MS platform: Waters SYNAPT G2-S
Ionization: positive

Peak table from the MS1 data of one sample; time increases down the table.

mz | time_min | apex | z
186.074 | 1.18 | 4.7e2 | -
149.023 | 1.24 | 2.5e3 | -
129.055 | 1.24 | 1.7e3 | -
310.128 | 1.24 | 1.0e3 | -
193.930 | 1.24 | 5.4e2 | -
406.095 | 1.24 | 5.4e2 | -
185.042 | 1.32 | 2.0e3 | -
118.066 | 1.32 | 1.8e3 | -
180.981 | 1.32 | 1.8e3 | -
260.059 | 1.32 | 1.6e3 | -
185.092 | 1.32 | 1.5e3 | -
301.052 | 1.32 | 6.8e2 | -
215.970 | 1.32 | 4.7e2 | -
438.187 | 1.32 | 3.0e2 | -
273.059 | 1.37 | 1.9e3 | -
167.090 | 1.37 | 1.6e3 | -
235.048 | 1.37 | 1.6e3 | -
256.118 | 1.37 | 1.5e3 | -
365.044 | 1.37 | 1.1e3 | -
176.068 | 1.37 | 9.7e2 | -
140.082 | 1.37 | 8.9e2 | -
132.045 | 1.45 | 2.6e3 | -
110.061 | 1.45 | 2.5e3 | -
187.058 | 1.45 | 2.2e3 | -
244.061 | 1.45 | 2.1e3 | -
311.073 | 1.45 | 1.8e3 | -
112.077 | 1.45 | 1.4e3 | -
157.014 | 1.45 | 1.3e3 | -
443.188 | 1.45 | 4.3e2 | -
140.046 | 1.45 | 3.5e2 | -
153.911 | 1.45 | 3.5e2 | -
100.957 | 1.45 | 3.0e2 | -
242.046 | 1.51 | 2.1e3 | -
212.103 | 1.51 | 1.7e3 | -
322.040 | 1.51 | 1.6e3 | -
195.912 | 1.51 | 1.5e3 | -
190.934 | 1.51 | 1.3e3 | -
331.064 | 1.51 | 1.3e3 | -
268.910 | 1.51 | 1.2e3 | -
144.992 | 1.51 | 7.9e2 | -
423.083 | 1.51 | 7.5e2 | -
191.941 | 1.51 | 7.1e2 | -
208.944 | 1.51 | 6.4e2 | -
112.956 | 1.51 | 5.5e2 | -
151.922 | 1.51 | 5.3e2 | -
164.986 | 1.51 | 4.5e2 | -
102.013 | 1.51 | 3.7e2 | -
169.062 | 1.57 | 1.6e3 | -
209.043 | 1.57 | 1.3e3 | -
137.988 | 1.57 | 1.2e3 | -
130.967 | 1.57 | 6.6e2 | -
126.056 | 1.65 | 1.8e3 | -
413.265 | 1.65 | 7.8e2 | -
213.073 | 1.71 | 2.2e3 | -
240.086 | 1.71 | 2.2e3 | -
210.075 | 1.71 | 1.9e3 | -
334.186 | 1.71 | 1.6e3 | -
270.096 | 1.71 | 1.3e3 | -
100.076 | 1.79 | 2.7e3 | -
157.076 | 1.79 | 2.4e3 | -
204.065 | 1.79 | 2.2e3 | -
234.078 | 1.79 | 1.7e3 | -
237.087 | 1.79 | 1.5e3 | -
204.087 | 1.85 | 2.5e3 | -
274.091 | 1.85 | 2.4e3 | -
178.087 | 1.85 | 2.1e3 | -
367.100 | 1.85 | 1.9e3 | -
156.102 | 1.85 | 1.7e3 | -
223.108 | 1.85 | 1.7e3 | -
241.068 | 1.85 | 1.3e3 | -
177.091 | 1.85 | 1.1e3 | -
264.086 | 1.93 | 2.7e3 | -
173.056 | 1.93 | 2.5e3 | -
198.113 | 1.93 | 2.3e3 | -
155.071 | 1.93 | 1.8e3 | -
244.094 | 1.93 | 1.6e3 | -
191.081 | 1.93 | 1.6e3 | -
190.087 | 1.99 | 2.7e3 | -
312.154 | 1.99 | 2.4e3 | -
181.048 | 1.99 | 2.4e3 | -
183.065 | 1.99 | 2.2e3 | -
415.120 | 1.99 | 2.1e3 | -
218.081 | 1.99 | 2.1e3 | -
253.068 | 1.99 | 2.0e3 | -
280.116 | 1.99 | 1.8e3 | -
252.123 | 1.99 | 1.7e3 | -
304.120 | 1.99 | 1.6e3 | -
250.108 | 1.99 | 1.1e3 | -
199.095 | 2.05 | 2.5e3 | -
283.074 | 2.05 | 2.3e3 | -
355.100 | 2.05 | 2.1e3 | -
241.119 | 2.05 | 2.0e3 | -
119.050 | 2.05 | 2.0e3 | -
186.055 | 2.05 | 2.0e3 | -
322.132 | 2.05 | 2.0e3 | -
306.137 | 2.05 | 1.9e3 | -
141.091 | 2.05 | 1.6e3 | -
128.062 | 2.05 | 1.4e3 | -
330.135 | 2.05 | 1.3e3 | -
109.102 | 2.05 | 1.1e3 | -
